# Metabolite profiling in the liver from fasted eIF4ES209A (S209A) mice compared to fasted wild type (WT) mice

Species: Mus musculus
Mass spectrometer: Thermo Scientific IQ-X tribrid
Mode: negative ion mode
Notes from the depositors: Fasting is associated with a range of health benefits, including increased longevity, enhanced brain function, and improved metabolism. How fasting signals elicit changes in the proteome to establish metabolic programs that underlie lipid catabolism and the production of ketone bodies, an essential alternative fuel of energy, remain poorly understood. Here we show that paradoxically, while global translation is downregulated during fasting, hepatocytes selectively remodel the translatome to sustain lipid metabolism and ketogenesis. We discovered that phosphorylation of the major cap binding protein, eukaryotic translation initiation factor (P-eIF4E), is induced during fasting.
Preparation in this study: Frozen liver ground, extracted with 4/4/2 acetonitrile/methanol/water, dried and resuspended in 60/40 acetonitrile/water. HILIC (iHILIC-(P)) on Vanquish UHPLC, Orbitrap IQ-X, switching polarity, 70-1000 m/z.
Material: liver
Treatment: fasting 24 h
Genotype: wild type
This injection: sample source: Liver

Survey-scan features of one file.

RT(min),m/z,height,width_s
13.78,138.947,2.0e4,14
13.78,86.985,1.7e4,23
13.78,115.001,1.1e4,26
13.78,204.923,9.8e3,11
13.81,116.962,6.9e4,11
13.81,116.963,6.4e4,10
13.81,116.964,3.0e4,11
13.81,100.989,2.9e4,10
13.81,100.988,2.4e4,13
13.81,72.971,1.5e4,8
13.81,116.966,1.3e4,13
13.81,160.956,1.2e4,19
13.81,100.989,1.1e4,11
13.83,123.902,4.2e4,65
13.83,72.972,1.1e4,11
13.86,93.019,1.4e4,10
13.89,118.918,1.3e4,32
13.94,112.999,1.2e4,256
13.99,121.041,1.4e5,51
14.02,165.041,1.2e4,170
14.07,135.030,1.4e4,102
14.07,122.044,1.1e4,240
14.07,124.007,1.1e4,63
14.07,154.062,9.4e3,74
14.10,111.020,6.4e4,44
14.10,113.024,3.2e4,257
14.10,238.891,2.0e4,113
14.10,145.062,1.4e4,189
14.10,280.377,1.2e4,16
14.12,93.019,1.7e4,47
14.12,240.160,1.3e4,91
14.15,225.169,4.2e4,96
14.15,195.051,1.9e4,88
14.17,169.098,5.4e4,252
14.17,91.030,4.5e4,30
14.17,115.004,1.5e4,28
14.17,170.997,1.4e4,126
14.20,160.061,8.4e3,254
14.23,103.040,1.0e5,47
14.23,125.024,1.6e4,254
14.23,114.902,1.4e4,186
14.25,143.035,2.6e4,254
14.25,118.051,2.0e4,180
14.28,105.019,9.7e3,252
14.31,94.980,1.3e5,181
14.36,76.970,1.7e4,226
14.41,115.004,1.5e4,14
14.44,89.043,3.0e4,256
14.44,91.025,1.1e4,16
14.46,101.024,1.2e5,199
14.49,102.056,6.4e4,61
14.49,126.031,1.1e4,79
14.51,128.035,1.4e5,254
14.51,111.020,6.5e4,9
14.51,165.055,8.4e3,254
14.54,96.970,1.4e5,251
14.54,161.045,5.4e4,254
14.57,123.045,1.5e4,254
14.62,71.014,1.5e4,254
14.62,94.001,1.2e4,256
14.65,136.051,1.3e4,53
14.70,91.030,4.4e4,41
14.70,309.095,9.9e3,132
14.72,90.010,1.2e4,232
14.72,125.900,9.3e3,14
14.75,88.040,1.0e5,256
14.78,166.054,1.3e5,69
14.78,194.906,8.6e4,195
14.80,157.123,2.1e4,254
14.80,163.061,1.6e4,256
14.80,195.906,1.5e4,165
14.80,136.051,1.3e4,24
14.83,106.041,3.3e4,171
14.83,306.076,1.6e4,173
14.83,308.186,1.5e4,251
14.83,146.966,1.3e4,143
14.83,285.134,9.0e3,241
14.85,103.040,9.5e4,24
14.85,102.056,6.5e4,115
14.85,78.959,3.5e4,235
14.85,115.004,1.5e4,17
14.88,212.075,3.8e4,254
14.88,235.170,2.3e4,243
14.88,91.025,1.2e4,56
14.88,144.916,1.0e4,179
14.88,149.046,9.2e3,251
14.88,125.900,9.2e3,24
14.88,95.980,9.0e3,159
14.91,121.041,1.4e5,31
14.91,238.108,1.4e4,248
14.91,94.998,9.3e3,238
14.91,243.062,8.7e3,206
14.91,215.056,8.4e3,240
14.93,93.019,1.8e4,27
14.96,111.020,6.6e4,25
15.01,157.050,1.9e4,249
15.06,143.915,7.2e4,229
15.06,119.035,1.4e4,252
15.09,166.054,1.2e5,61
15.09,92.022,2.9e4,256
15.09,129.019,1.5e4,251
15.09,641.090,1.4e4,254
15.12,279.233,2.4e4,252
15.14,135.945,1.5e4,169
15.14,266.089,8.7e3,249
15.14,158.944,8.4e3,165
15.17,116.072,2.6e4,256
15.17,146.025,1.3e4,254
15.17,158.082,9.0e3,251
15.19,99.926,2.6e4,246
15.19,154.087,9.4e3,254
15.22,94.993,5.5e4,86
15.22,74.991,4.4e4,167
15.22,91.040,3.3e4,254
15.22,185.082,8.7e3,251
15.25,309.170,1.3e4,249
15.27,142.051,2.9e4,254
15.27,182.046,9.5e3,249
15.30,121.041,1.3e5,39
15.30,126.031,1.1e4,28
15.30,124.051,9.5e3,156
15.33,134.895,5.7e4,88
15.35,98.967,2.6e4,254
15.35,143.108,1.4e4,251
15.35,178.903,8.6e3,36
15.40,130.051,2.0e4,252
15.46,94.993,5.3e4,24
15.48,110.036,1.5e4,251
15.48,156.943,1.4e4,221
15.48,180.958,9.6e3,213
15.53,91.030,4.8e4,39
15.53,81.046,9.5e3,244
15.56,97.029,1.6e4,256
15.61,116.932,9.0e3,24
15.64,134.894,5.2e4,9
15.67,103.040,9.5e4,30
15.69,96.009,6.6e4,135
15.69,93.034,3.1e4,256
15.69,171.066,1.1e4,251
15.72,165.019,1.3e5,244
15.72,118.927,1.5e4,240
15.72,126.056,1.4e4,254
15.72,135.050,1.1e4,254
15.72,116.025,1.0e4,254
15.72,119.025,9.6e3,251
15.75,94.993,5.1e4,35
15.75,92.025,2.5e4,252
15.75,84.009,2.4e4,254
15.77,109.041,6.4e4,148
15.77,91.030,3.9e4,6
15.77,73.029,2.1e4,252
15.77,136.051,1.7e4,42
15.77,148.051,1.2e4,203
15.77,153.030,1.1e4,210
15.80,121.041,1.3e5,43
15.80,111.020,7.3e4,54
15.80,93.019,1.7e4,172
15.80,134.036,1.4e4,221
15.82,173.045,1.1e4,244
15.82,159.066,9.9e3,251
15.82,167.057,9.4e3,246
15.90,83.014,1.6e4,256
15.93,96.960,2.1e4,249
15.96,136.051,1.8e4,11
16.01,151.051,9.4e3,244
16.04,255.233,1.3e5,252
16.04,134.894,6.7e4,27
16.04,117.929,5.7e4,233
16.04,90.971,4.5e4,244
16.04,127.051,2.4e4,254
16.04,136.892,2.2e4,227
16.04,136.051,1.8e4,46
16.04,135.895,8.8e3,185
16.06,114.934,2.8e4,235
16.06,283.264,2.3e4,252
16.06,137.035,2.1e4,249
16.06,281.248,1.9e4,251
16.09,111.020,7.9e4,44
16.09,96.009,6.6e4,28
16.09,122.036,1.9e4,197
16.11,156.066,9.5e3,251
16.17,88.004,1.5e4,252
16.19,166.054,1.1e5,58
16.19,100.040,3.4e4,254
16.19,248.973,3.2e4,252
16.22,117.056,9.5e3,251
16.30,124.040,4.0e4,186
16.32,113.061,8.5e3,251
16.35,140.046,1.0e4,218
16.38,140.072,1.0e4,237
16.43,94.993,4.8e4,103
16.43,75.009,4.3e4,162
16.43,91.030,3.6e4,41
16.43,140.965,1.1e4,219
16.45,76.988,5.3e4,32
16.48,83.025,5.5e4,112
16.48,97.041,2.5e4,251
16.51,99.009,1.7e4,165
16.56,96.009,6.2e4,9
16.56,109.041,6.0e4,103
